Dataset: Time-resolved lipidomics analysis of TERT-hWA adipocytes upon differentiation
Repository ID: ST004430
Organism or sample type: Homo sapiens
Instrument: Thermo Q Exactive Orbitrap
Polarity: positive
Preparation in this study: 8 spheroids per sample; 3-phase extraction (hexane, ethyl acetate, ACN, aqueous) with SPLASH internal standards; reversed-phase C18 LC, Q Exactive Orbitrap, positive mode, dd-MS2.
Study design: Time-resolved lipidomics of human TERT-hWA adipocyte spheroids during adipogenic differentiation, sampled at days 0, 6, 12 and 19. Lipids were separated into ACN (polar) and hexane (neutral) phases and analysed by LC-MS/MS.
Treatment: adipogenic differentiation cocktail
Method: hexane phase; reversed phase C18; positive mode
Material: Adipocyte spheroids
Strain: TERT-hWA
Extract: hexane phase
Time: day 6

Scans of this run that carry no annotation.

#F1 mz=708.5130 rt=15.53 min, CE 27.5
663.4526 [10]
611.3879 [8]
607.3919 [46]
555.3237 [8]
551.3296 [84]
495.2669 [100]
439.2049 [12]
300.8964 [9]
242.9259 [7]
97.0088 [15]

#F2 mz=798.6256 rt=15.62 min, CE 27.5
511.3066 [10]
455.2440 [24]
353.2484 [10]
311.2373 [6]
297.1854 [9]
285.1852 [18]
229.1228 [100]
173.0602 [13]
66.0124 [14]
57.0708 [45]

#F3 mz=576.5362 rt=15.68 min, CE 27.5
328.7959 [36]
202.1082 [52]
158.9643 [48]
128.9536 [44]
117.0934 [40]
104.9687 [35]
102.0917 [50]
97.0089 [52]
97.0060 [100]
53.9944 [39]

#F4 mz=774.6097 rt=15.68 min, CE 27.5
774.6100 [100]
299.0628 [1]
241.0924 [1]
239.0954 [4]
225.0432 [2]
189.0411 [1]
167.0561 [1]
97.0081 [3]
86.0680 [4]
86.0650 [2]

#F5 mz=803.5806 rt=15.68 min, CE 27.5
803.5809 [100]
747.5176 [8]
736.3324 [1]
721.9231 [1]
636.6826 [1]
533.9656 [1]
413.2672 [2]
226.9521 [2]
97.0076 [4]
90.9774 [2]

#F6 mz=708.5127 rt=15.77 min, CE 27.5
663.4538 [12]
611.3860 [14]
607.3919 [52]
555.3232 [10]
551.3303 [87]
495.2675 [100]
439.2038 [12]
300.8959 [11]
97.0093 [8]
97.0058 [14]

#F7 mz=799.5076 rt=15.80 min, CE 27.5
799.5042 [26]
456.2474 [13]
455.2441 [21]
230.1266 [37]
229.1229 [100]
226.9524 [19]
97.0074 [33]
90.9773 [18]
66.0118 [94]
57.0708 [68]

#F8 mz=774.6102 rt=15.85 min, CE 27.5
774.6102 [100]
299.0627 [1]
241.0925 [2]
239.0959 [3]
225.0437 [3]
167.0558 [2]
97.0085 [2]
90.9773 [2]
86.0680 [4]
86.0651 [2]

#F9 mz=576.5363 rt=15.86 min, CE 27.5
229.2230 [23]
229.2130 [28]
201.7700 [17]
145.0074 [17]
133.0864 [18]
128.9539 [28]
97.0094 [33]
97.0061 [100]
90.9773 [18]
72.8761 [19]

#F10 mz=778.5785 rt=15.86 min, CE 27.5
540.3976 [65]
484.3345 [93]
481.2391 [59]
428.2721 [100]
425.1756 [96]
373.2172 [26]
372.2090 [87]
316.1461 [76]
116.1438 [31]
57.0707 [39]

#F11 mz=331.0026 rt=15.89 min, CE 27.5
215.0838 [4]
176.9897 [14]
174.9928 [5]
159.0421 [23]
159.0212 [2]
116.9951 [2]
100.9891 [2]
98.9848 [100]
97.0085 [5]
80.9487 [6]

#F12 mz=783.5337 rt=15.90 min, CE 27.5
783.5333 [100]
694.1180 [2]
620.7037 [2]
584.3781 [2]
232.8972 [2]
216.9234 [2]
97.0082 [5]
90.9773 [3]
87.0595 [4]
87.0565 [2]

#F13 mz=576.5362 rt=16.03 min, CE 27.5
512.1869 [15]
368.3126 [12]
328.3998 [11]
280.2333 [14]
173.0656 [11]
164.8399 [12]
128.9538 [17]
108.0422 [12]
97.0072 [100]
92.9214 [13]

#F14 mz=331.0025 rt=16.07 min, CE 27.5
237.0472 [2]
215.0832 [3]
176.9897 [13]
174.9921 [6]
159.0421 [25]
159.0207 [2]
100.9889 [2]
98.9847 [100]
97.0071 [9]
80.9486 [5]

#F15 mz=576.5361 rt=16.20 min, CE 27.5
548.8530 [40]
425.3727 [42]
393.7679 [37]
260.2596 [36]
185.8763 [35]
126.0490 [35]
97.0089 [99]
97.0055 [100]
89.0603 [41]
58.9884 [36]

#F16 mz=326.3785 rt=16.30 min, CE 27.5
326.3787 [100]
235.0500 [2]
174.9925 [11]
159.0421 [18]
117.0915 [3]
116.9954 [2]
98.9848 [64]
97.0065 [5]
88.0763 [3]
59.0500 [3]

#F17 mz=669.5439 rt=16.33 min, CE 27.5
511.3767 [52]
303.1933 [12]
291.2304 [15]
284.1632 [11]
243.1365 [43]
235.1674 [15]
179.1046 [16]
97.0090 [16]
97.0058 [17]
66.0121 [100]

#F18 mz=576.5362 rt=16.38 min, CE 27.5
455.2593 [28]
387.8792 [27]
336.0312 [26]
288.9681 [32]
280.1410 [29]
148.1384 [29]
128.9539 [39]
121.9836 [30]
97.0075 [100]
94.0371 [31]

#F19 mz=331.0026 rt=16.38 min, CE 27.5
215.0835 [4]
176.9895 [15]
174.9927 [4]
159.0421 [26]
159.0208 [3]
116.9953 [3]
100.9890 [3]
98.9848 [100]
97.0080 [7]
80.9485 [3]

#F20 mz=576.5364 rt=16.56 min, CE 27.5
274.2505 [44]
211.9634 [46]
173.0556 [43]
137.9545 [47]
133.0861 [67]
128.9537 [56]
102.0920 [52]
97.0091 [100]
97.0059 [91]

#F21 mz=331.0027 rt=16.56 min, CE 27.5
237.0477 [3]
235.0502 [3]
216.0876 [3]
215.0838 [4]
176.9896 [12]
174.9925 [7]
159.0421 [24]
98.9848 [100]
97.0073 [8]
80.9486 [5]

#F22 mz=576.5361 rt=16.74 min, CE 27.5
475.4508 [41]
418.6740 [42]
412.3753 [42]
128.9541 [43]
127.9178 [38]
116.9339 [39]
113.8628 [38]
97.0092 [56]
97.0064 [100]
90.9775 [39]

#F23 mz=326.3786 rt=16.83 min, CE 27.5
326.3788 [100]
235.0498 [2]
233.0370 [2]
174.9926 [18]
159.0421 [23]
98.9848 [90]
97.0079 [2]
88.0764 [2]
59.0501 [4]

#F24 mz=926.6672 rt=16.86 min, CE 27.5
688.4863 [57]
633.4312 [37]
632.4238 [65]
577.3688 [66]
576.3611 [100]
573.2648 [31]
521.3063 [50]
520.2985 [58]
517.2020 [28]
465.2436 [44]

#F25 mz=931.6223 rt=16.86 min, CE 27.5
931.6231 [100]
916.5917 [1]

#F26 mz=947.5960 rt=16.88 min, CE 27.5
947.5965 [100]
932.5728 [1]
228.7838 [1]
228.7737 [1]
226.9518 [1]
183.1656 [1]
158.9649 [1]
97.0086 [4]
97.0051 [1]
90.9773 [2]

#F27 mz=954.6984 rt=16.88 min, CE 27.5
688.4863 [55]
633.4314 [47]
632.4234 [69]
577.3691 [74]
576.3610 [100]
573.2643 [37]
521.3066 [65]
520.2983 [60]
517.2027 [43]
465.2434 [40]

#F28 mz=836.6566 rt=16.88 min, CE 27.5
598.4758 [60]
542.4132 [51]
487.3584 [24]
486.3503 [44]
483.2541 [33]
431.2962 [27]
427.1916 [56]
375.2324 [25]
371.1285 [100]
257.1177 [28]

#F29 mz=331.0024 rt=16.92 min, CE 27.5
216.0869 [4]
215.0836 [4]
176.9896 [12]
174.9925 [9]
159.0421 [29]
159.0207 [4]
100.9890 [4]
98.9848 [100]
80.9486 [6]
66.0125 [16]

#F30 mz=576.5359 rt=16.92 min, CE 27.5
533.2131 [11]
490.1758 [12]
485.5281 [10]
420.5086 [10]
270.0856 [9]
114.8422 [8]
97.0076 [40]
65.9439 [20]
65.9420 [100]
63.0727 [8]

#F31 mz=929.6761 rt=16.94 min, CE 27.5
691.4966 [71]
690.4936 [40]
635.4346 [71]
634.4307 [70]
579.3732 [100]
578.3688 [95]
577.3646 [47]
523.3115 [63]
522.3070 [72]
521.3022 [42]

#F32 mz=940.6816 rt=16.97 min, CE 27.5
688.4840 [55]
633.4312 [46]
632.4248 [71]
577.3690 [81]
576.3613 [100]
573.2648 [43]
521.3066 [52]
520.2985 [61]
517.2029 [44]
465.2440 [50]

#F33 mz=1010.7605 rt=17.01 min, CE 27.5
102.1283 [100]
97.0083 [2]

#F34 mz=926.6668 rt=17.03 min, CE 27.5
688.4861 [57]
633.4313 [40]
632.4236 [66]
577.3688 [59]
576.3611 [100]
573.2648 [31]
521.3063 [51]
520.2983 [57]
517.2021 [29]
465.2435 [43]

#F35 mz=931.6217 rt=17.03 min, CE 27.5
931.6237 [100]
916.5961 [1]

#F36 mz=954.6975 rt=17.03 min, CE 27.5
688.4863 [72]
633.4318 [50]
632.4236 [75]
577.3687 [79]
576.3610 [100]
573.2648 [41]
521.3064 [57]
520.2986 [62]
517.2022 [34]
465.2434 [52]

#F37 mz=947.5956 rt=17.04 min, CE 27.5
947.5970 [100]
932.5701 [1]
97.0095 [1]
97.0061 [1]

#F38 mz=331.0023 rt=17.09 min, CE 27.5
235.0493 [2]
215.0836 [3]
178.9024 [2]
176.9897 [14]
174.9928 [5]
159.0420 [26]
116.9954 [3]
98.9848 [100]
97.0067 [9]
80.9486 [6]

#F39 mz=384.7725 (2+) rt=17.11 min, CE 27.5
586.3788 [11]
585.3759 [31]
384.7727 [51]
284.1856 [9]
273.0292 [7]
234.1784 [13]
123.1172 [18]
102.0919 [100]
97.0080 [9]
65.8724 [30]

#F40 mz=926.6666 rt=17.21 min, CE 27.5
688.4861 [60]
633.4316 [40]
632.4238 [68]
577.3688 [67]
576.3611 [100]
573.2648 [35]
521.3064 [53]
520.2986 [60]
517.2017 [25]
465.2437 [44]

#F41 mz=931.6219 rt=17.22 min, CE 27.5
931.6227 [100]
916.5923 [1]
226.9524 [1]

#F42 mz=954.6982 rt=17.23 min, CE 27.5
688.4836 [59]
632.4232 [83]
577.3701 [75]
576.3609 [100]
521.3057 [48]
520.2985 [56]
420.8846 [44]
352.8979 [52]
226.9517 [97]
216.9232 [76]

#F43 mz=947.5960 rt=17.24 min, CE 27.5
947.5958 [100]
829.4396 [3]
585.8600 [2]
472.6794 [3]
398.1418 [2]
281.3411 [2]
226.9523 [7]
181.1792 [2]
97.0085 [8]
90.9774 [5]

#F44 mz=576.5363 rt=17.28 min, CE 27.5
367.9084 [34]
365.0282 [37]
211.2127 [38]
202.1085 [43]
128.9539 [51]
102.0921 [61]
97.0083 [100]
59.9438 [31]
58.0875 [29]

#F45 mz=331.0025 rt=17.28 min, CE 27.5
215.0836 [3]
176.9896 [13]
174.9927 [7]
159.0421 [27]
159.0210 [3]
116.9952 [3]
100.9890 [3]
98.9848 [100]
97.0067 [8]
80.9486 [6]

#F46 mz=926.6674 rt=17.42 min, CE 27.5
688.4860 [61]
633.4315 [43]
632.4239 [66]
577.3693 [72]
576.3611 [100]
573.2655 [35]
521.3060 [55]
520.2983 [55]
465.2435 [47]
97.0071 [28]

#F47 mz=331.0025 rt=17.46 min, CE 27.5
215.0835 [3]
178.9022 [3]
176.9898 [13]
174.9928 [7]
159.0421 [24]
159.0211 [3]
116.9952 [3]
98.9848 [100]
97.0069 [3]
80.9486 [5]

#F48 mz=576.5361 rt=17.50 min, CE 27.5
372.3474 [13]
247.2305 [12]
228.9306 [21]
228.9205 [18]
224.8859 [12]
216.9736 [12]
189.9622 [13]
128.9539 [21]
97.0065 [100]
89.0604 [17]

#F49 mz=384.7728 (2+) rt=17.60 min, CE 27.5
585.3763 [31]
384.7731 [37]
284.1862 [8]
234.1782 [10]
202.1079 [9]
128.1073 [7]
123.1173 [19]
102.0919 [100]
66.4131 [13]
62.0609 [7]

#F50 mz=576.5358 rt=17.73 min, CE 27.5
544.1098 [44]
461.9469 [38]
198.0247 [45]
193.8911 [39]
128.9540 [68]
102.0920 [85]
97.0319 [43]
97.0085 [100]
97.0055 [64]
87.9546 [39]

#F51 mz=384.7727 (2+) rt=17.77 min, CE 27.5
585.3756 [26]
384.7732 [50]
334.7289 [7]
284.1868 [7]
234.1780 [6]
202.1077 [9]
123.1173 [18]
102.0920 [100]
97.0085 [12]
62.0610 [8]

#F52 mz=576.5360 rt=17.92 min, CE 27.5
338.1679 [38]
245.7316 [35]
198.1568 [38]
184.1696 [33]
123.1177 [31]
120.1163 [32]
102.0920 [89]
97.0078 [100]
61.9543 [33]
54.0749 [29]

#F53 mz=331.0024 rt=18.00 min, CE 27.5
237.0474 [3]
215.0839 [4]
176.9896 [12]
174.9925 [8]
159.0420 [28]
116.9952 [2]
100.9889 [3]
98.9848 [100]
97.0070 [3]
80.9486 [7]

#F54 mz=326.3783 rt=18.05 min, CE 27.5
326.3787 [100]
251.0003 [2]
235.0498 [4]
174.9926 [15]
159.0421 [18]
117.0915 [2]
98.9848 [68]
97.0059 [2]
88.0763 [3]
59.0500 [3]

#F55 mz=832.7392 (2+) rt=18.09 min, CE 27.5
547.4744 [59]
359.0295 [33]
356.0700 [26]
355.0703 [100]
299.0622 [73]
285.0112 [21]
239.0952 [53]
228.6383 [23]
226.9524 [31]
133.0865 [23]

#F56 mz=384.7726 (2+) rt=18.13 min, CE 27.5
586.3790 [9]
585.3751 [29]
384.7727 [47]
284.1862 [7]
234.1782 [5]
202.1079 [8]
123.1173 [18]
102.0919 [100]
66.4101 [12]
62.0609 [5]

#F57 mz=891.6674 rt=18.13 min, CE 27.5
823.6799 [100]
569.4553 [25]
547.4733 [18]
229.1411 [3]
228.8523 [3]
97.0082 [10]
90.9773 [3]
88.1126 [3]
69.0707 [2]

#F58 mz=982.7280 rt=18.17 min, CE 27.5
744.5488 [100]
688.4862 [56]
685.3901 [22]
632.4238 [43]
629.3278 [40]
576.3611 [23]
573.2647 [60]
517.2023 [55]
461.1393 [53]
257.1177 [20]

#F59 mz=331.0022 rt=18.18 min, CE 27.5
215.0836 [3]
178.9018 [3]
176.9895 [12]
174.9924 [6]
159.0421 [25]
116.9952 [4]
98.9848 [100]
97.0088 [3]
65.9375 [7]
65.9355 [6]

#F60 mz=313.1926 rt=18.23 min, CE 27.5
275.1414 [5]
219.0787 [3]
215.0836 [12]
209.0813 [6]
191.0707 [5]
159.0209 [14]
149.0237 [32]
91.0549 [100]
59.0500 [4]
57.0708 [4]
